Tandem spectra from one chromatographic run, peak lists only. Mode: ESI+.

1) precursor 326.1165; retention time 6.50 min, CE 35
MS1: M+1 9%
strong (>30%): 271.9959 282.0329 289.9339
medium (5-30%): 144.9576 162.8688 163.9231 224.0775 254.0787 259.0965 260.1120 269.2199 270.2323 289.2672 308.0551
weak (<5%): 127.1591 128.1602 146.0663 230.1414 244.7684 247.9956

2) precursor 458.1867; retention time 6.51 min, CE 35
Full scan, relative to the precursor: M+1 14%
strong (>30%): 440.0973
medium (5-30%): 192.1327 272.0198 277.7032 289.1218 295.8697 324.7752 336.1745 421.7889 422.6747 441.5375

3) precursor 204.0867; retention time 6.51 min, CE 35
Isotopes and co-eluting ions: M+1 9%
strong (>30%): 114.0621 126.1599 168.0539 186.0936
medium (5-30%): 138.1772 144.0700 150.0736 156.0242

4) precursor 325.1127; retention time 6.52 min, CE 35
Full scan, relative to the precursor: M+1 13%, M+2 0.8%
strong (>30%): 270.9927 288.9242
medium (5-30%): 127.0872 144.9852 163.0365 253.1822 258.9102 268.1738 288.3205 306.9167
weak (<5%): 216.8564 247.0680 269.2089

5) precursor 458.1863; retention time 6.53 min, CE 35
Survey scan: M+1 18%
strong (>30%): 278.1050 295.9977
medium (5-30%): 253.0397 279.2294 296.7527 440.0652

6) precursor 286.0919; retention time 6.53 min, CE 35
strong (>30%): 124.0907

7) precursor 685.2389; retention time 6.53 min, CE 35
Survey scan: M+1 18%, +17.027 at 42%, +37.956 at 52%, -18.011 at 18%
strong (>30%): 396.9961 416.1636 429.0037 475.3949 486.7629
medium (5-30%): 325.8550 488.0852

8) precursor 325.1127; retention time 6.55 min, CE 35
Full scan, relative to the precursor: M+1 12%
strong (>30%): 270.9286 289.0560
medium (5-30%): 127.1132 145.0340 162.9598 253.1312 258.8884 268.1573 269.2498 307.0001
weak (<5%): 199.1334 217.0041 223.1959 247.0856

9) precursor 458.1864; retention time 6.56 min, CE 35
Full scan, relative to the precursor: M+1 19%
strong (>30%): 277.7475 320.1938 412.3104 423.4380 439.2106 440.4931 441.3346

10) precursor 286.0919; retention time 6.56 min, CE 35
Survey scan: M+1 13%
strong (>30%): 123.9984

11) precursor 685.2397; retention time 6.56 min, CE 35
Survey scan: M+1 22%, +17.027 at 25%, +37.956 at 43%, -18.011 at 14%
strong (>30%): 250.9206

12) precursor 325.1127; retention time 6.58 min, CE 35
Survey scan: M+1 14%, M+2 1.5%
strong (>30%): 288.8463
medium (5-30%): 127.1423 145.0393 162.9738 253.0756 258.9026 268.1435 270.9358 307.0602
weak (<5%): 217.0193 222.9920 269.1768

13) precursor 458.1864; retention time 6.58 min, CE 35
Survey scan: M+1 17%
strong (>30%): 277.9467 295.9521 326.0757 342.8880 367.9099 370.3505

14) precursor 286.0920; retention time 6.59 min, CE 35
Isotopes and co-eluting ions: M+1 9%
strong (>30%): 124.0784

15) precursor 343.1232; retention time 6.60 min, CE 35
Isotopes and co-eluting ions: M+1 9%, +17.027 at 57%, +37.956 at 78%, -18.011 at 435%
strong (>30%): 260.0955 285.9492 300.1224 301.8717 325.1137 327.0528
medium (5-30%): 236.0634 243.2611 262.2241 279.9903 282.2690 289.3080

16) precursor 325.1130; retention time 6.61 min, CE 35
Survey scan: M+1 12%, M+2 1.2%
strong (>30%): 270.9901 289.0469
medium (5-30%): 127.0588 144.9967 163.0771 223.0454 247.2136 253.0518 259.0512 268.1860 269.2165 307.0394
weak (<5%): 199.1415 216.9376

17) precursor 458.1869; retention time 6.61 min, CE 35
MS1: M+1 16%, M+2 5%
strong (>30%): 134.0450 273.1763 282.1862 440.0156

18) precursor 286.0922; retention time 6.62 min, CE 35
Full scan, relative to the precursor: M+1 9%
strong (>30%): 124.0317

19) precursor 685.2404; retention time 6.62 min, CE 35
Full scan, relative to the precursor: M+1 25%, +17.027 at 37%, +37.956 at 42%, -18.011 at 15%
strong (>30%): 325.0706
medium (5-30%): 195.8920 273.2548 326.0411 448.1756

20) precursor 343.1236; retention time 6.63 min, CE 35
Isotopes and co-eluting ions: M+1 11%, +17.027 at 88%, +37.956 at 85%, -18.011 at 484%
strong (>30%): 278.2102 281.2524 314.2329 315.9272 324.8571 327.1503
medium (5-30%): 163.0044 228.1508 237.8606 239.1123 252.9133 280.0896 288.9072 301.9065

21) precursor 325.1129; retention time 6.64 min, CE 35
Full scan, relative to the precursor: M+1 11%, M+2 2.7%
strong (>30%): 271.0416 289.0441
medium (5-30%): 127.0533 145.0740 163.0002 253.0807 258.9464 268.1581 269.2861 288.3098 307.0978
weak (<5%): 216.9077 247.0372

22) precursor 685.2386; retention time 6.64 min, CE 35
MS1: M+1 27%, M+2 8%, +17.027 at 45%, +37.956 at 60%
strong (>30%): 210.2257 242.2238 289.1523 326.0593 461.1651 504.1106 522.8980
medium (5-30%): 259.9547 363.1699

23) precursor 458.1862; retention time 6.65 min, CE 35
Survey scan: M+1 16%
strong (>30%): 259.8821 310.0706 324.9663 346.9940 413.0512 422.1841 439.3723 440.1284
medium (5-30%): 202.2251

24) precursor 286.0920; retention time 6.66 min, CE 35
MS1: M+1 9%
strong (>30%): 124.0416

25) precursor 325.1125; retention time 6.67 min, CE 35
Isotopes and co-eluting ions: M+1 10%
strong (>30%): 268.1649 288.8235
medium (5-30%): 127.0209 145.0545 162.9638 252.9555 258.9642 269.2680 271.0102 306.9528
weak (<5%): 247.1465

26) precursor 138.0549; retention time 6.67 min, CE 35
strong (>30%): 92.1061 94.1603 119.4557 120.1606

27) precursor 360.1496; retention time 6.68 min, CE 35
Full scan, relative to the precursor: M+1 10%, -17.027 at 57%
strong (>30%): 324.8474 342.9468
medium (5-30%): 288.9733 306.8083 324.0847 342.2439
weak (<5%): 180.0644 198.0781

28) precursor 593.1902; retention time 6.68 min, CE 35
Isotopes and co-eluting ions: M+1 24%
strong (>30%): 285.0995 309.0561 440.6956 442.9879 460.4307 461.0754 574.7297
medium (5-30%): 229.0035 231.0940 311.0542 329.0179 363.0063 381.1334 404.2880 405.0049 412.8726 416.8686 422.9280 431.1766 447.1691 542.4260 556.7614

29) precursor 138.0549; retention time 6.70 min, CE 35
strong (>30%): 94.1130
medium (5-30%): 92.1743

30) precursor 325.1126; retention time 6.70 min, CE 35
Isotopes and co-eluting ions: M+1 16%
strong (>30%): 268.1563 288.8237
medium (5-30%): 127.1016 145.0929 163.0107 252.9991 259.0654 269.1911 271.0221 307.1138
weak (<5%): 147.1712 247.1337

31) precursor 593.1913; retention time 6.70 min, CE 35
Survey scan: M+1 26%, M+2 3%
strong (>30%): 284.9908 460.3804 460.9814 574.7570
medium (5-30%): 308.8901 310.9376 328.8152 381.1768 386.9839 404.8829 413.0377 430.9564 440.7648 442.9524 447.3655 556.7239
weak (<5%): 272.9983 370.6553 422.6776 521.0100 535.1874

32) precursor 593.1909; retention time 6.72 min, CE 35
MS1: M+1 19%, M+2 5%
strong (>30%): 284.9880 460.8696
medium (5-30%): 255.0116 309.0893 311.1074 328.8160 381.4383 387.1046 404.7470 423.0703 442.9859 574.9092
weak (<5%): 231.0399 290.9019 413.2120 416.7792 431.0889 447.3074

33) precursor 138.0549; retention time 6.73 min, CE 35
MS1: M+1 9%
strong (>30%): 94.0388
medium (5-30%): 96.3817 120.1122

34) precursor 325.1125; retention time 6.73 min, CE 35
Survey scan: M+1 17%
strong (>30%): 268.1751 270.9594 288.8919
medium (5-30%): 127.0775 145.0487 163.0197 253.1042 258.2350 259.0186 269.1857 288.1593 307.0498
weak (<5%): 247.0786

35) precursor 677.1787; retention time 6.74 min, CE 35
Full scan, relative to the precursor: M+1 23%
strong (>30%): 230.9673 335.1129 382.2164 564.5890 609.3379 631.3752
medium (5-30%): 365.2125 435.9802 497.0803 515.3260 641.0474

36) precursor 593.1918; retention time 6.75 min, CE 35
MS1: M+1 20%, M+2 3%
strong (>30%): 284.9188 440.8338 442.9801 460.9549 574.9612
medium (5-30%): 231.0424 311.0862 329.0012 381.2306 386.9269 404.9299 416.7392 460.2667 556.9153
weak (<5%): 247.1343 248.9213 255.0247 309.2650 327.2938 423.1331 559.9178 561.0926

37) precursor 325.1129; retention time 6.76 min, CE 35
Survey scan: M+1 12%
strong (>30%): 162.9799 268.1766 288.8941
medium (5-30%): 127.0753 145.0959 252.9791 258.8413 269.2891 271.0792 288.2345 307.0325
weak (<5%): 216.9393 247.0789

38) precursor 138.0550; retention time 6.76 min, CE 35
strong (>30%): 94.2753 120.1714

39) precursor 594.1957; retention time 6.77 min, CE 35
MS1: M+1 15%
strong (>30%): 285.0603 286.1174 324.9827 382.4081 461.8901 504.9557 561.2429 563.1049
medium (5-30%): 236.0025 292.3373 310.1497 311.6818 328.7132 343.3052 381.3120 383.3644 390.2307 405.9997 437.8662 444.1378 512.4279 575.9918

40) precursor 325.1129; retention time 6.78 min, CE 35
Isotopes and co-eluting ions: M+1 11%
strong (>30%): 162.9901 268.2274 271.0635 288.7991
medium (5-30%): 127.1428 145.1021 253.1778 258.9362 269.2098 307.1239
weak (<5%): 212.0958

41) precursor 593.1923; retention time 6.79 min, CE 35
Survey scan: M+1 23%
strong (>30%): 284.8409 443.0060 460.9789
medium (5-30%): 231.2241 309.0433 310.9781 328.8630 381.2322 387.1404 404.8478 423.0049 436.2326 437.3329 441.0251 447.3167 460.2980 574.9983
weak (<5%): 273.1487 416.6889 431.0690 557.2613

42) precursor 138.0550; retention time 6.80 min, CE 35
strong (>30%): 92.1682 94.3138 120.1829
medium (5-30%): 81.1646 82.3090

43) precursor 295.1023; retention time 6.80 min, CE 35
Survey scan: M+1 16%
strong (>30%): 127.0859 249.0851 250.1933 259.0878 277.1270
medium (5-30%): 97.0489 115.0170 144.8693 163.0224 177.1142 199.2148 213.0263 222.8868 240.2441 265.0683 286.2290
weak (<5%): 168.9925 241.1497 253.0701 267.2102 278.1895

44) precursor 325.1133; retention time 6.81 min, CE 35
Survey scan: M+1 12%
strong (>30%): 162.9438 268.1283 270.9345 288.9105
medium (5-30%): 127.0141 144.9970 252.9994 258.9855 269.1491 288.2687 306.9089
weak (<5%): 97.1349 258.3212

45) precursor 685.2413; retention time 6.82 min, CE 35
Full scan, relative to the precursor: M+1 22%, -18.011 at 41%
strong (>30%): 342.7195 429.7416
medium (5-30%): 523.2794 625.0833

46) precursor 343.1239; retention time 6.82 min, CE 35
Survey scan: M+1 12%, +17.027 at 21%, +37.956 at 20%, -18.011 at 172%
strong (>30%): 177.1256 222.0194 252.7255 269.8633 275.0666 280.2586 281.6974 325.1509 326.1892 326.8594
medium (5-30%): 145.0980 163.0472 236.9915 262.8968 282.7484 296.9197 301.9167 315.2942

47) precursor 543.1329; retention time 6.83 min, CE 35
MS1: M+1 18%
strong (>30%): 381.0446

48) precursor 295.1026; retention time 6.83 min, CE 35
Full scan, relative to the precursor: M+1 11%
strong (>30%): 127.1454 145.1172 240.9657 249.1472 250.1186 259.0162 277.2135
medium (5-30%): 115.1349 155.2030 162.9272 175.1709 205.1443 216.9044 223.2365 228.9453 265.7220 286.2523
weak (<5%): 149.0770 213.1581 225.0716 235.0628 239.2549

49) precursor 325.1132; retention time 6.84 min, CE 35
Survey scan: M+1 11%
strong (>30%): 163.0758 268.1945 271.0506 289.0094
medium (5-30%): 127.0797 145.0620 253.0389 258.9064 269.1849 288.1832 307.0950
weak (<5%): 97.1231 109.1494 212.1407 247.1345

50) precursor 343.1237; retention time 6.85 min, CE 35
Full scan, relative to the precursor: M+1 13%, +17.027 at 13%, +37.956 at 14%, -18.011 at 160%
strong (>30%): 144.1186 249.1328 252.9531 274.9333 280.0249 296.0650 297.2801 302.1822 316.0692 325.1642
medium (5-30%): 145.1158 179.9318 204.2533 245.2976 268.8920 274.1064 289.0548 297.9745 310.9321 313.0150 313.6998 326.0967

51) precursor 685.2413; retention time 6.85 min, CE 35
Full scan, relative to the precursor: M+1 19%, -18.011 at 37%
strong (>30%): 290.0573 430.1584 626.4865
medium (5-30%): 205.1646 269.3165 342.3414 360.0906 460.3727 607.4825 638.8503 668.1230

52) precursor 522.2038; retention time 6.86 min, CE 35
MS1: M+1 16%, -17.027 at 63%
strong (>30%): 325.0461
medium (5-30%): 289.1396 324.3740 341.8641 486.0710 486.6935
weak (<5%): 162.9546 270.9278 503.2277

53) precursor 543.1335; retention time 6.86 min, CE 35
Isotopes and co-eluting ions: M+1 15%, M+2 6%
strong (>30%): 381.0239

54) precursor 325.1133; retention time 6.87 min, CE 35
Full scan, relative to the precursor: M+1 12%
strong (>30%): 162.9480 268.1699 289.0090
medium (5-30%): 127.0251 145.0938 253.1320 258.9568 269.1911 270.9743 288.2432 307.0635
weak (<5%): 212.2058

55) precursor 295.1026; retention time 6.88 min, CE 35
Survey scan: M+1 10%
strong (>30%): 249.1213 250.0634 258.9126 277.1896
medium (5-30%): 96.9980 115.0900 127.1418 133.1514 145.0896 163.1060 166.0078 234.8607 241.0189 286.1219
weak (<5%): 154.1832 182.9605 217.1397 223.1480 253.2612

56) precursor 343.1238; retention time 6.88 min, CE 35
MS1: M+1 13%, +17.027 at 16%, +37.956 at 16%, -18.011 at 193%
strong (>30%): 181.1845 275.0698 279.9925 283.1346 325.3639
medium (5-30%): 145.1467 162.1245 180.1753 205.1451 216.9549 233.1768 253.1823 253.7848 254.9974 265.2776 278.1305 284.2318 299.1259 305.7560 311.0557 314.8619 315.9654

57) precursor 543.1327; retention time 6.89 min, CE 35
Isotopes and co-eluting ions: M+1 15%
strong (>30%): 381.1134

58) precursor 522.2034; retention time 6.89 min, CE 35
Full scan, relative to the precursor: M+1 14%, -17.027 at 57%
strong (>30%): 325.0128 342.8300 486.7097 504.5662
medium (5-30%): 163.0135 270.9336 289.1051 331.0313 341.8438 450.7617 503.7620
weak (<5%): 359.8920

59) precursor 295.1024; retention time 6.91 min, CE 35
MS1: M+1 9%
strong (>30%): 249.0368 250.0263 258.9546 277.0454
medium (5-30%): 97.0724 127.1338 144.9953 162.9613
weak (<5%): 114.9741 154.1782 241.1578

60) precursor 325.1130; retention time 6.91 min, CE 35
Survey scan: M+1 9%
strong (>30%): 268.1618 288.8911
medium (5-30%): 144.9543 162.9727 258.9136 269.1777 271.0137 288.1824 306.9786
weak (<5%): 127.0520 212.2305 252.9725

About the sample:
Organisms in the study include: Solanum lycopersicum, Solanum peruvianum, Solanum pennellii, Solanum galapagense
Acquired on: LTQ-FT (Thermo Fisher Scientific)
Sample: tissue: fruit; cultivar: LA1408; organism: Solanum galapagense
Data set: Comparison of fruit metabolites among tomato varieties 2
